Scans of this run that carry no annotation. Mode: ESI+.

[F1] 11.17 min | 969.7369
strong (>30%): 667.462 685.472 839.600 881.642 882.657 899.713 900.704 969.739
medium (5-30%): 181.048 240.063 475.298 487.374 525.351 527.383 557.355 585.367 587.390 597.371 601.379 668.462 686.469 697.485 709.499 710.502 727.513 728.523 729.532 766.602 768.616 798.610 840.599 841.601 863.644 883.658 933.701 951.737

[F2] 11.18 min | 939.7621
strong (>30%): 377.270 461.360 684.531 701.495 809.620 811.634 812.647 855.636 856.628 873.690 939.760
medium (5-30%): 240.062 391.287 462.296 475.293 487.378 505.350 517.350 531.372 533.376 549.382 559.395 571.390 611.454 613.411 629.474 671.480 683.485 767.608 769.628 771.573 797.618 807.613 813.582 837.620 925.713

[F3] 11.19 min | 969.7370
strong (>30%): 881.650 882.654 899.715 969.743
medium (5-30%): 240.058 253.066 265.134 319.224 335.216 365.197 403.283 417.292 487.375 517.344 531.368 567.399 575.389 587.410 615.434 626.406 655.487 685.449 709.506 710.506 711.509 727.516 728.522 783.601 797.597 798.594 839.602 863.628 883.656 900.709 905.783 951.730

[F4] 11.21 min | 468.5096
strong (>30%): 267.268 272.294 300.325 466.533
medium (5-30%): 95.090 151.148 214.251 267.336 268.268 273.301 280.302 282.310 296.326 298.312 301.326 314.305 315.314 338.376 340.391 341.381 354.372 356.392 367.191 466.486
weak (<5%): 165.043 324.355 382.989 430.449

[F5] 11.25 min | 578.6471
strong (>30%): 578.651
medium (5-30%): 270.315 300.328 326.378 576.640
weak (<5%): 98.070 110.072 124.124 174.173 224.117 239.223 240.241 245.152 254.285 264.255 267.268 268.303 271.321 284.336 295.296 297.329 298.354 301.330 324.357 327.375 329.355 333.164 338.374 340.403 352.399 353.393 356.391 441.213 562.585 562.633 563.627

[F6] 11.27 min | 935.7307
strong (>30%): 485.361 680.499 763.587 764.600 781.596 917.724 935.737
medium (5-30%): 337.235 401.265 403.277 486.368 487.381 501.350 513.366 529.350 543.369 558.381 569.387 570.395 601.528 621.478 637.468 639.486 653.484 681.498 693.518 694.515 765.592 782.606 793.599 805.607 807.646 809.612 918.723 919.740 933.698

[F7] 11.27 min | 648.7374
strong (>30%): 648.735
medium (5-30%): 340.391 646.722
weak (<5%): 140.045 181.084 211.176 282.311 284.325 328.359 336.354 338.367 349.160 426.369 606.644

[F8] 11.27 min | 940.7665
strong (>30%): 501.351 661.464 701.499 725.494 795.578 813.583 814.590 855.632 940.764
medium (5-30%): 319.220 335.224 377.264 461.362 533.381 577.369 615.464 629.478 662.474 673.466 683.491 684.528 685.506 702.503 742.610 796.588 797.622 809.630 810.628 811.643 815.611 837.631 856.630 873.709 925.708 936.737 937.745

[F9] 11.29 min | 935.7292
strong (>30%): 485.356 680.492 763.579 764.585 781.589 935.727
medium (5-30%): 319.223 337.231 461.369 473.290 483.336 486.364 487.366 501.356 529.342 531.380 569.373 570.387 583.386 601.519 603.540 613.439 625.433 655.478 681.505 693.496 707.523 721.541 765.585 766.615 782.606 805.586 809.625 917.730 918.720 933.713

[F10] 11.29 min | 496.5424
strong (>30%): 300.324
medium (5-30%): 282.317 301.326 494.563
weak (<5%): 268.293 284.331 300.282 302.333 496.539

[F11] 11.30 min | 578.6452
strong (>30%): 578.647
medium (5-30%): 267.266 268.293 270.318 284.335 296.332 300.321 324.358 576.629
weak (<5%): 137.135 140.150 193.149 238.250 239.242 282.270 282.323 283.319 297.332 298.315 298.352 301.326 324.253 326.346 338.369 356.385 365.209 384.431 394.401 471.198 492.564 517.320 562.599 575.889 576.983

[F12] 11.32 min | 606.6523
strong (>30%): 606.653
medium (5-30%): 282.316 323.326 328.355 352.391 370.405
weak (<5%): 123.042 129.117 137.137 149.133 160.165 203.022 229.070 267.264 272.294 284.335 296.289 296.327 300.327 308.320 326.382 329.371 340.397 356.370 414.465 431.357 461.240 588.626 591.656 592.661 604.667

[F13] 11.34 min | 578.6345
strong (>30%): 270.315 300.331 324.361 576.644
medium (5-30%): 109.102 205.199 239.235 240.258 267.253 267.273 268.293 282.312 284.275 284.341 285.332 289.222 295.309 296.290 296.334 301.186 301.308 312.371 323.328 324.327 325.357 326.369 328.359 338.381 339.376 342.372 352.387 379.169 417.195 562.627 576.426 576.601

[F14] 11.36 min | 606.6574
strong (>30%): 606.655
medium (5-30%): 323.330 328.356 356.379 590.650
weak (<5%): 137.131 266.290 267.264 268.288 270.315 282.265 282.314 284.336 285.326 286.282 293.135 296.298 296.329 298.312 312.325 324.333 326.381 329.360 329.392 338.368 340.389 352.352 352.392 353.389 355.366 357.396 370.378 475.318 575.067 604.621 604.667

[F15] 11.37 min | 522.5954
strong (>30%): 522.593
medium (5-30%): 239.235 296.332
weak (<5%): 96.093 137.131 146.093 178.168 202.214 212.213 212.244 240.222 242.286 244.275 254.244 267.268 268.268 268.292 270.314 284.343 286.305 352.348 357.405 368.392 370.376 440.870 481.275 506.551 520.255 520.586

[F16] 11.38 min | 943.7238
strong (>30%): 685.463 686.472 797.597 809.629 813.588 815.604 816.607 940.766 943.724
medium (5-30%): 181.051 389.262 403.288 429.228 501.355 518.356 573.377 585.412 588.425 597.500 615.428 669.502 673.476 684.534 687.456 699.542 700.556 701.449 701.502 810.641 811.645 817.613 879.750 908.690 939.763 941.710 941.799

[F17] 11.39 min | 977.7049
strong (>30%): 301.210 325.212 339.189 821.635 891.712 909.716
medium (5-30%): 123.118 302.221 326.220 335.230 335.258 341.201 375.248 399.248 461.369 485.358 486.359 575.513 597.488 629.472 637.477 653.474 656.510 657.499 739.592 740.593 741.590 769.606 770.597 822.618 892.708 906.766 908.781 910.722 911.706 912.749

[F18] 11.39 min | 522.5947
strong (>30%): 522.594
medium (5-30%): 267.268 328.358 354.379
weak (<5%): 95.086 109.101 135.121 195.100 206.162 209.089 239.243 240.243 254.284 256.296 268.292 269.304 270.313 271.309 282.304 285.332 294.314 297.330 329.350 352.389 356.378 358.398 520.566

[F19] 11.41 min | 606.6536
strong (>30%): 606.653
medium (5-30%): 267.269 296.331 323.336 328.355 352.390 604.668
weak (<5%): 181.183 268.279 270.309 282.273 282.321 284.300 284.330 285.345 299.293 300.323 301.325 310.331 323.302 324.334 327.377 329.357 332.343 340.402 352.351 353.404 354.372 356.392 366.363 423.480 560.645 562.574 570.573 590.648 603.398

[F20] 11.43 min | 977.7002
strong (>30%): 301.209 325.210 339.190 375.246 653.468 821.629 822.620 891.698 892.708 909.705 910.718
medium (5-30%): 257.113 317.204 326.210 335.217 340.201 341.207 370.411 373.226 399.256 461.360 598.489 611.474 613.433 629.480 637.479 638.482 654.493 656.493 740.586 769.594 823.620 905.747 906.754 907.765 911.730

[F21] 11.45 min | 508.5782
strong (>30%): 356.386 508.579
medium (5-30%): 357.388
weak (<5%): 256.296 272.296 282.317 284.329 300.327 338.378 339.376 340.398 506.558

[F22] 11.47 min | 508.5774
strong (>30%): 356.386 508.578
medium (5-30%): 357.388
weak (<5%): 254.287 256.296 272.300 284.323 300.321 338.378 340.395 506.566

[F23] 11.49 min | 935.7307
strong (>30%): 335.217 805.596 806.603 847.641 848.646 917.718 918.725 935.730
medium (5-30%): 195.097 207.098 317.208 473.281 485.360 487.378 525.358 623.495 637.475 653.435 653.473 654.474 655.488 656.490 682.517 683.523 695.518 765.597 766.610 767.602 795.609 796.613 807.601 807.631 809.620 846.632 849.650 919.732

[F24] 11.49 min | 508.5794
strong (>30%): 356.388 508.580
medium (5-30%): 357.394
weak (<5%): 256.262 256.296 272.298 284.330 300.331 301.326 338.377 340.392

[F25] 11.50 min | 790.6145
strong (>30%): 722.627 723.630
medium (5-30%): 420.272 421.272 724.636
weak (<5%): 146.020 184.071 725.642

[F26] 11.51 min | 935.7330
strong (>30%): 335.220 805.596 806.606 847.643 848.644 917.719 918.724 935.734
medium (5-30%): 207.102 247.131 317.211 319.225 473.364 485.355 487.380 525.355 597.379 601.523 623.505 637.478 638.489 653.460 655.493 682.523 683.521 695.518 766.614 767.615 795.622 796.624 807.611 809.627 835.649 849.647 919.725 933.711

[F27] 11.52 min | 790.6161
strong (>30%): 722.627 723.630
medium (5-30%): 420.270 724.636
weak (<5%): 120.986 184.070 421.274

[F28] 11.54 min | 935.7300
strong (>30%): 805.596 806.605 847.640 935.730
medium (5-30%): 135.119 207.103 317.209 319.227 335.220 525.355 526.363 599.500 601.518 621.481 623.497 637.479 653.475 655.498 682.509 695.520 696.527 709.538 711.486 765.594 766.602 795.599 804.582 807.643 809.639 819.634 835.643 848.646 849.647 917.716 918.719 919.732

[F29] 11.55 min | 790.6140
strong (>30%): 722.627 723.626
medium (5-30%): 184.077 420.269 724.631
weak (<5%): 185.081 384.250 421.275 422.273 722.522

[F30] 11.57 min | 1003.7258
strong (>30%): 325.210 327.222 935.732
medium (5-30%): 137.017 221.117 317.200 319.210 326.221 328.234 339.197 401.261 479.306 571.358 623.510 642.484 653.459 655.497 656.486 663.504 686.508 695.525 711.473 805.612 806.644 807.630 808.619 823.652 847.652 848.657 917.696 917.738 918.720 918.754 919.722 936.737 939.772

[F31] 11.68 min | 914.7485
strong (>30%): 335.220 783.613 784.615 822.631 823.632 825.654 826.662 910.725 914.754
medium (5-30%): 195.100 207.103 253.066 317.205 336.220 449.285 461.350 629.464 630.495 654.481 656.491 657.496 670.510 671.511 673.540 770.598 780.614 781.626 782.593 785.624 821.628 824.666 892.700 893.705 895.742 896.733 911.702

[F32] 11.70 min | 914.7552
strong (>30%): 782.621 783.613 784.612 822.634 825.663
medium (5-30%): 195.098 207.104 317.208 335.221 377.261 391.278 461.358 501.405 545.387 577.511 599.505 654.491 657.511 658.509 669.478 670.520 741.620 743.600 770.610 773.618 780.622 781.622 785.611 823.632 826.663 892.706 895.728 896.735 910.714 911.728 914.747

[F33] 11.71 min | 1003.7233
strong (>30%): 325.212 327.225 339.191 653.475 847.645 935.730 936.740
medium (5-30%): 323.212 325.176 326.223 328.234 340.197 341.205 373.229 374.243 399.248 400.266 487.374 654.477 655.494 663.500 765.592 766.606 767.655 795.613 806.649 807.615 810.638 848.631 849.640 916.694 917.740 918.725 931.698 937.727 937.771

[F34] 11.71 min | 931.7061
strong (>30%): 335.218 682.511 843.617 847.647 917.722 931.704
medium (5-30%): 135.118 247.131 263.241 317.202 485.357 565.392 571.404 601.527 613.462 613.481 623.509 635.460 637.480 653.477 654.480 695.530 762.584 766.606 791.589 795.609 798.585 806.635 807.620 844.626 846.630 848.646 913.692 914.692 915.702 918.730

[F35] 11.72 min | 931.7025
strong (>30%): 335.220 806.641 843.614 844.622 847.648 913.698 917.730 931.700
medium (5-30%): 247.131 261.220 317.205 565.385 598.493 601.517 623.501 635.478 637.481 651.471 653.472 655.493 678.485 679.490 682.512 695.529 761.568 762.578 765.602 791.569 795.608 805.634 807.632 845.615 848.643 914.702 915.706 918.737

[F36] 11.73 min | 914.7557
strong (>30%): 781.620 782.602 783.613 784.620 914.758
medium (5-30%): 319.224 335.220 377.279 391.283 449.290 461.365 489.391 527.365 573.397 598.492 599.500 630.478 639.495 670.518 671.518 684.535 740.584 780.623 783.485 785.621 786.623 798.645 822.636 823.639 825.660 826.658 895.735 896.754 910.741 911.731 912.723

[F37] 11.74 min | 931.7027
strong (>30%): 335.219 653.478 795.610 806.628 807.622 843.615 844.617 847.643 848.644 913.696 914.691 917.725 931.705
medium (5-30%): 301.214 317.211 485.372 525.388 529.352 597.502 599.501 601.532 602.518 613.467 615.520 619.472 635.472 654.475 655.502 678.481 695.530 766.603 802.602 803.620 805.628 845.620 918.733

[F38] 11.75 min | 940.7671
strong (>30%): 807.643 808.631 809.626 810.624 811.643 848.649 851.675 936.740 937.735
medium (5-30%): 240.059 317.209 319.228 335.217 463.300 473.286 489.386 527.369 560.390 599.392 602.520 655.476 656.502 682.505 683.537 696.528 769.626 812.652 813.628 847.653 849.651 852.689 853.695 918.715 919.729 921.750 922.748

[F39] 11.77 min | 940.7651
strong (>30%): 808.627 809.629 810.631
medium (5-30%): 181.048 253.065 317.210 473.295 487.375 527.369 599.394 624.513 655.488 683.527 684.527 686.525 696.527 697.536 752.581 806.626 807.645 811.635 812.661 848.639 849.646 851.673 852.684 853.699 854.692 918.716 919.728 921.756 923.781 936.746 937.736 938.761 940.767

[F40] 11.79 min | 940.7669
strong (>30%): 808.613 809.624 810.636
medium (5-30%): 207.094 247.131 319.221 335.224 473.364 527.371 533.366 599.430 624.498 627.528 657.494 696.527 697.533 752.592 766.606 800.635 806.651 807.637 811.638 812.657 848.629 851.676 852.676 853.690 918.724 919.732 921.743 922.763 923.771 936.738 937.742 938.743 940.770

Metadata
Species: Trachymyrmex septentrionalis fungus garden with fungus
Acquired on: maXis
Study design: Fungus gardens of the ant Trachymyrmex septentrionalis colonized with the fungal strain JKS1884 were deconstructed into many sub-samples and extracted for metabolomics. The design maps chemistry across fungus garden pieces, with ants, blanks and standards as controls.
Strain: JKS1884
Material: fungus garden
Extract: dichloromethane-methanol 2:1
Method: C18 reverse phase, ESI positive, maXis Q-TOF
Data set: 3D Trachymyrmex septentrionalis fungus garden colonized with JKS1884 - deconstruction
